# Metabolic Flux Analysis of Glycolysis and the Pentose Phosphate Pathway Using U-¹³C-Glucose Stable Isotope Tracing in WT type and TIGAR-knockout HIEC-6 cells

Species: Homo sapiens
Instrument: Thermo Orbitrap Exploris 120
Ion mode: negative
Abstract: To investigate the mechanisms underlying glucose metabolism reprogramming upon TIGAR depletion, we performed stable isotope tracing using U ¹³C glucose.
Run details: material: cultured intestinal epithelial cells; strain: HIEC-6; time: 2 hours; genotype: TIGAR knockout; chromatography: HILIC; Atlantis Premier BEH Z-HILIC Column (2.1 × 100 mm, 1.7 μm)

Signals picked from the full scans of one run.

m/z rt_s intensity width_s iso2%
160.936 565 5.8e5 1 -
119.947 565 3.2e5 4 -
99.926 565 2.3e5 7 -
73.029 565 2.1e5 4 -
160.935 565 6.4e5 3 -
142.925 565 1.6e5 3 -
168.989 566 6.1e5 3 -
172.958 566 1.9e5 8 -
118.927 566 2.7e5 5 -
167.835 566 2.4e5 3 -
154.947 567 2.6e5 8 -
146.966 567 2.4e5 5 -
85.004 567 1.7e5 9 -
142.925 567 1.9e5 4 -
137.892 568 1.8e5 4 -
160.935 568 6.7e5 3 -
234.976 568 8.2e5 10 -
159.939 569 2.8e5 3 -
235.974 569 9.5e5 2 -
132.900 569 2.4e5 1 -
271.940 569 1.9e5 97 -
141.017 570 7.1e5 2 -
165.837 570 6.2e5 2 -
94.925 570 2.0e5 2 -
120.032 572 1.7e5 11 -
120.032 580 1.7e5 3 -
120.032 585 1.6e5 2 -
120.032 586 1.6e5 1 -
120.032 588 1.7e5 4 -
120.032 590 1.6e5 2 -
120.032 595 1.7e5 3 -
120.032 597 1.7e5 2 -
120.032 599 1.6e5 2 -
